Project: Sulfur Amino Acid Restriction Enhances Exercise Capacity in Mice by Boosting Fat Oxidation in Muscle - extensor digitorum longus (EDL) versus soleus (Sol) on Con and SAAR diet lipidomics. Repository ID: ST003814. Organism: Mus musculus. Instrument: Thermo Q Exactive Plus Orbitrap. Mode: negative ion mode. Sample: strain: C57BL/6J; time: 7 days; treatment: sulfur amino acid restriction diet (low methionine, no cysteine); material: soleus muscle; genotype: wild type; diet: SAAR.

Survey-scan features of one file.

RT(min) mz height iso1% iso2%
13.39 760.493 5.2e5 53 -
13.41 381.374 5.5e5 32 -
13.41 912.576 2.4e5 64 24
13.44 888.576 5.3e6 59 17
13.44 549.525 8.1e5 44 8
13.44 970.579 4.5e5 58 17
13.44 864.532 2.7e5 50 41
13.44 223.028 2.1e5 - -
13.49 840.576 7.5e5 51 -
13.53 682.335 3.1e5 33 -
13.56 790.561 3.0e6 45 13
13.60 872.564 2.3e5 54 -
13.60 744.593 2.2e5 - -
13.63 700.325 5.7e6 31 6
13.63 703.300 3.3e5 31 -
13.63 686.310 2.4e5 31 -
13.65 757.647 3.2e5 54 -
13.67 690.284 1.4e6 30 4
13.67 666.240 4.2e5 27 35
13.70 786.508 4.0e6 51 13
13.70 868.511 3.6e5 52 19
13.77 325.311 9.4e5 21 -
13.77 282.280 3.2e5 - -
13.77 425.364 2.4e5 30 -
13.79 672.273 4.3e5 30 -
13.81 840.532 1.8e6 49 39
13.81 997.867 7.8e5 69 49
13.81 922.534 3.4e5 66 47
13.81 745.609 3.4e5 - -
13.81 790.535 3.3e5 66 109
13.81 865.385 2.5e5 47 -
13.84 864.576 4.5e7 53 16
13.84 946.579 2.9e6 60 19
13.84 867.549 6.6e5 56 18
13.84 850.561 5.0e5 48 17
13.84 813.598 2.9e5 60 19
13.84 836.523 2.5e5 55 -
13.86 816.576 9.0e6 48 12
13.86 662.327 2.8e5 35 -
13.86 863.752 2.1e5 - -
13.88 840.577 5.3e6 49 -
13.88 898.578 5.3e5 61 17
13.88 922.579 4.4e5 52 -
13.91 409.311 4.0e6 28 5
13.93 680.318 5.2e5 30 -
13.93 692.324 3.3e5 37 -
13.95 754.668 4.6e5 36 10
13.98 751.694 9.1e5 43 11
14.00 223.028 3.5e5 - -
14.02 890.592 3.2e6 57 18
14.02 972.594 3.2e5 54 -
14.05 771.662 4.0e6 53 15
14.05 842.592 2.1e6 - -
14.07 762.508 1.4e7 49 13
14.07 774.637 1.9e6 50 14
14.07 867.594 1.7e6 32 -
14.07 844.512 1.4e6 55 14
14.07 749.616 5.3e5 42 9
14.07 871.622 4.9e5 59 18
14.07 820.466 3.6e5 52 33
14.07 926.514 3.6e5 44 16
14.09 789.612 1.3e6 48 12
14.09 714.509 6.4e5 43 10
14.12 700.325 1.7e7 32 6
14.12 738.509 6.1e5 51 -
14.12 703.299 4.4e5 35 -
14.12 686.310 4.0e5 37 -
14.12 676.280 3.3e5 37 33
14.12 312.291 3.0e5 24 -
14.12 640.303 2.1e5 32 -
14.16 452.094 6.4e5 28 63
14.16 682.334 5.3e5 33 -
14.16 770.511 4.9e5 57 13
14.21 792.576 4.9e6 48 13
14.21 409.405 6.4e5 35 -
14.21 874.579 5.5e5 54 17
14.21 768.532 3.9e5 44 -
14.24 621.583 2.6e5 44 -
14.26 788.524 8.4e6 50 15
14.26 870.527 9.1e5 53 18
14.26 663.569 3.1e5 49 -
14.26 846.482 3.0e5 - -
14.26 952.529 2.1e5 65 -
14.28 848.581 2.0e6 54 -
14.28 878.592 7.7e5 48 15
14.28 740.524 5.5e5 45 12
14.28 930.583 2.6e5 55 -
14.31 339.327 6.4e6 24 3
14.31 765.527 4.3e5 - -
14.31 804.293 3.8e5 34 -
14.31 421.330 2.2e5 - -
14.35 838.540 3.1e5 53 -
14.35 824.581 2.1e5 54 -
14.38 591.572 7.3e5 46 10
14.38 850.595 7.0e5 50 -
14.40 818.592 9.5e6 50 13
14.40 900.595 1.2e6 55 17
14.40 794.548 7.9e5 50 40
14.40 821.566 3.3e5 50 -
14.40 876.551 2.6e5 48 48
14.42 982.598 2.3e5 63 22
14.47 517.426 1.5e6 36 6
14.49 423.421 4.7e5 28 -
14.52 776.524 1.0e6 44 14
14.54 746.513 1.2e7 48 13
14.54 828.516 1.4e6 43 15
14.54 804.472 4.1e5 53 43
14.54 910.519 3.1e5 49 21
14.54 223.028 2.3e5 - -
14.56 718.315 4.3e7 32 6
14.56 694.271 8.3e6 30 32
14.56 721.290 1.5e6 27 6
14.56 339.200 1.5e6 21 -
14.56 312.291 9.8e5 21 -
14.56 914.533 4.8e5 55 11
14.56 326.188 4.1e5 - -
14.56 942.565 3.4e5 61 -
14.56 704.299 3.3e5 28 -
14.56 817.308 3.1e5 - -
14.59 722.513 1.4e6 43 12
14.59 265.148 1.3e6 14 5
14.59 257.819 2.4e5 - -
14.59 718.921 2.2e5 - -
14.59 255.822 2.2e5 - -
14.61 698.514 3.7e5 45 -
14.61 577.448 2.3e5 45 -
14.63 716.525 5.4e5 43 -
14.68 814.334 1.7e6 35 7
14.68 596.526 4.6e5 37 -
14.70 892.607 3.2e7 57 18
14.70 974.610 3.2e6 60 18
14.70 772.528 2.5e6 47 14
14.70 868.563 2.2e6 56 42
14.70 895.580 8.7e5 60 18
14.70 950.566 4.9e5 63 45
14.70 878.592 3.8e5 66 -
14.75 844.607 5.1e6 55 14
14.75 868.608 3.5e6 56 18
14.75 926.609 5.2e5 46 16
14.75 820.563 4.0e5 - -
14.77 749.533 5.8e5 47 -
14.77 950.611 4.1e5 62 20
14.80 353.343 1.3e6 24 -
14.84 720.356 5.8e5 33 -
14.89 813.597 3.6e5 48 10
14.89 778.595 3.0e5 - -
14.89 896.628 2.4e5 - -
14.91 790.539 6.3e7 51 14
14.91 872.542 5.3e6 53 16
14.91 859.588 2.8e6 65 23
14.91 843.593 1.2e6 - -
14.91 839.619 1.2e6 62 -
14.91 848.498 1.0e6 - -
14.91 954.545 7.9e5 53 18
14.91 875.516 5.0e5 53 -
14.91 745.609 4.7e5 - -
14.91 729.616 3.8e5 - -
14.91 791.246 3.7e5 51 -
14.91 789.815 3.0e5 - -
14.91 746.640 2.3e5 - -
14.91 965.759 2.2e5 67 34
14.94 637.361 1.6e6 53 21
14.94 853.535 5.7e5 48 -
14.94 760.534 3.0e5 48 -
14.94 789.853 2.1e5 - -
14.96 742.540 2.2e6 47 12
14.96 824.542 2.5e5 44 -
14.98 766.539 5.6e6 48 13
14.98 849.502 5.4e5 71 -
15.01 710.315 7.0e5 33 -
15.01 848.542 5.5e5 56 14
15.01 543.441 2.5e5 34 -
15.03 713.290 4.7e5 37 -
15.03 686.271 4.3e5 36 40
15.05 870.623 5.9e5 48 -
15.05 816.555 4.7e5 47 -
15.05 663.629 2.4e5 39 -
15.08 595.542 9.5e6 41 9
15.08 598.517 2.2e6 38 8
15.08 571.498 1.2e6 40 33
15.08 820.608 7.8e5 56 17
15.08 695.505 3.6e5 64 -
15.08 535.521 2.0e5 41 -
15.10 906.623 4.1e5 60 26
15.10 581.527 2.2e5 38 -
15.12 832.324 7.3e6 37 6
15.12 808.280 1.1e6 35 35
15.12 835.299 7.6e5 36 -
15.12 700.530 6.2e5 40 17
15.17 599.319 4.4e5 41 41
15.19 563.342 5.5e6 45 14
15.19 626.338 3.7e5 48 15
15.22 633.620 5.2e5 46 13
15.22 451.452 5.0e5 36 -
15.24 846.624 2.3e6 52 17
15.24 928.626 3.4e5 56 -
15.24 822.579 2.7e5 49 46
15.29 367.358 4.3e6 26 3
15.29 869.676 3.9e5 55 20
15.31 804.555 1.1e6 51 17
15.34 856.548 7.1e5 45 17
15.36 774.545 5.4e6 51 16
15.36 792.555 2.3e6 52 13
15.36 649.506 3.4e5 47 -
15.36 874.558 2.9e5 49 -
15.36 832.503 2.6e5 51 35
15.36 621.474 2.5e5 45 -
15.38 545.458 2.2e6 39 7
15.38 746.347 2.6e5 28 -
15.41 750.546 6.2e5 49 9
15.41 679.637 5.5e5 51 11
15.41 726.545 2.8e5 49 -
15.43 744.556 5.5e5 42 -
15.43 465.468 3.8e5 41 -
15.45 677.435 3.2e5 43 -
15.45 872.639 2.3e5 49 -
15.48 605.479 3.9e5 46 11
15.50 624.558 2.2e6 45 9
15.50 627.532 4.1e5 36 9
15.50 600.513 4.0e5 45 29
15.50 564.537 2.4e5 34 -
15.52 932.318 7.3e5 35 10
15.52 777.563 3.6e5 - -
15.55 702.580 7.2e5 49 12
15.55 675.561 3.8e5 48 33
15.57 699.605 3.5e6 47 15
15.57 799.567 2.3e5 67 -
15.59 675.522 5.1e5 47 -
15.62 749.559 9.1e5 44 -
15.64 748.388 6.8e5 37 9
15.66 219.846 2.8e5 - -
15.69 725.560 7.9e5 - -
15.69 257.819 5.9e5 - -
15.69 255.822 5.4e5 - -
15.69 779.590 3.4e5 48 33
15.69 377.086 3.4e5 - -
15.69 818.570 3.0e5 61 -
15.69 625.506 2.1e5 46 -
15.69 259.816 2.1e5 - -
15.71 778.597 2.2e5 - -
15.73 381.374 1.4e6 27 -
15.76 845.676 1.0e6 51 15
15.76 726.563 3.6e5 32 -
15.78 848.651 2.5e5 64 31
15.80 871.692 1.8e6 52 16
15.80 953.695 3.0e5 55 17
15.80 847.648 2.9e5 - -
15.83 725.621 9.8e5 - -
15.85 738.347 2.2e6 34 10
15.87 623.574 1.3e7 41 9
15.87 599.530 1.2e6 40 28
15.87 741.321 9.6e5 35 8
15.87 714.302 7.4e5 34 39
15.87 728.562 2.2e5 35 -
15.90 751.574 3.1e6 47 15
15.90 626.549 1.7e6 41 9
15.90 723.538 3.9e5 44 -
15.90 699.520 2.6e5 56 -
15.90 563.553 2.6e5 39 -
15.90 609.559 2.4e5 42 -
15.92 651.521 1.0e6 46 10
15.99 675.667 4.4e5 58 14
16.04 727.530 2.5e5 62 -
16.09 677.537 1.4e6 42 11
16.09 493.499 4.1e5 39 -
16.09 802.576 3.5e5 48 19
16.11 707.668 2.5e6 48 12
16.11 710.643 5.0e5 55 13
16.11 859.691 4.8e5 61 13
16.11 683.625 2.6e5 48 37
16.18 395.389 2.6e6 27 5
16.18 997.855 5.5e5 69 21
16.25 727.637 1.8e7 52 13
16.25 730.612 2.7e6 52 14
16.25 703.593 1.6e6 49 34
16.25 827.598 9.7e5 59 21
16.25 652.588 2.4e5 40 -
16.25 951.886 2.4e5 70 26
16.27 713.621 3.7e5 49 -
16.27 507.515 3.3e5 34 -
16.27 923.855 2.4e5 86 -
16.32 627.521 5.2e5 35 -
16.39 776.418 9.4e5 40 10
16.41 653.537 1.2e6 41 12
16.46 873.707 8.2e5 53 15
16.53 704.621 3.7e5 52 -
16.58 766.377 5.7e6 36 9
16.58 769.351 2.0e6 36 10
16.58 742.333 1.2e6 35 43
16.58 679.553 1.1e6 44 9
16.58 409.405 1.1e6 28 -
16.58 727.553 2.2e5 49 -
16.60 651.605 5.7e6 46 11
16.60 654.580 5.3e5 51 14
16.60 627.561 4.1e5 44 32
16.65 703.553 7.5e5 44 11
16.65 717.714 4.0e5 50 13
16.76 735.697 2.5e5 48 -
16.79 201.802 2.9e5 - -
16.81 683.196 2.6e5 41 70
16.88 755.668 1.8e6 57 13
16.88 535.546 3.5e5 43 -
16.93 680.620 1.1e6 43 12
16.93 683.594 3.3e5 - -
16.95 423.421 1.4e6 27 4
16.97 682.593 2.3e5 - -
17.00 706.637 1.8e6 47 14
17.00 655.553 6.5e5 40 11
17.00 529.463 2.8e5 38 -
17.02 549.561 2.4e5 43 -
17.07 804.449 9.5e5 41 14
17.09 681.568 2.1e5 35 -
17.23 794.409 9.2e6 39 11
17.23 797.382 2.3e6 40 10
17.23 770.364 1.3e6 35 35
17.23 694.636 7.4e5 - -
17.23 745.455 2.9e5 65 32
17.23 990.628 2.0e5 52 -
17.26 759.758 3.0e5 55 19
17.30 437.436 7.0e5 33 -
17.30 679.637 2.8e5 49 -
17.35 939.850 2.1e5 - -
17.44 623.610 3.2e5 38 -
17.54 708.651 1.3e6 51 -
17.58 683.583 1.1e6 45 12
17.65 451.452 8.0e5 33 -
17.65 832.480 7.6e5 40 12
17.70 710.669 2.4e5 40 -
17.70 754.695 2.3e5 45 -
17.70 758.962 2.0e5 51 -
17.79 798.395 8.7e5 41 37
17.79 801.807 2.3e5 70 -
17.82 822.440 1.2e7 42 12
17.82 825.413 1.4e6 45 13
17.82 577.593 2.4e5 49 -
17.93 465.468 4.9e5 42 -
18.10 619.641 2.0e5 - -
18.19 860.512 4.8e5 50 15
18.21 981.860 3.6e5 73 -
18.21 738.698 2.1e5 - -
18.24 479.484 5.2e5 36 -
18.24 782.724 3.0e5 41 -
18.33 850.472 1.0e7 44 14
18.33 853.444 9.2e5 42 15
18.33 826.426 5.8e5 43 41
18.47 493.499 3.5e5 39 -
18.59 665.501 2.1e5 58 -
18.63 794.622 6.6e5 61 18
18.66 888.543 3.0e5 53 -
18.75 507.515 2.9e5 50 -
18.80 881.473 5.8e5 46 15
18.82 878.503 7.8e6 45 14
18.82 854.458 4.0e5 41 41
18.93 521.530 2.8e5 34 -
19.19 549.561 2.2e5 - -
19.21 906.534 4.4e6 48 16
19.21 882.489 2.1e5 52 38
19.24 909.503 2.4e5 56 -
19.28 997.763 2.8e5 - -
19.28 861.676 2.2e5 70 30
19.40 887.691 5.9e5 69 48
19.42 965.760 3.2e5 68 -
19.42 989.802 3.1e5 66 -
19.49 913.706 1.1e6 69 45
19.49 991.770 3.1e5 73 66
19.52 940.726 3.1e5 75 -
19.59 863.691 6.3e5 53 43
19.59 937.705 2.8e5 73 -
19.63 934.565 2.0e6 48 16
19.63 577.593 2.2e5 46 -
19.68 889.706 1.6e6 63 49
19.79 915.722 2.4e6 75 49
19.79 942.741 6.7e5 62 25
19.89 939.721 2.7e5 - -
19.91 865.706 6.2e5 59 41
19.91 941.735 2.1e5 - -
20.00 891.722 1.9e6 63 46
20.07 962.596 7.4e5 58 18
20.10 917.738 2.3e6 68 51
20.10 944.757 6.7e5 63 20
20.26 867.722 3.2e5 65 41
20.33 893.738 9.6e5 72 51
20.40 919.753 1.1e6 78 57
20.42 946.772 3.8e5 68 29
20.49 945.766 2.1e5 - -
20.51 990.628 2.8e5 44 -
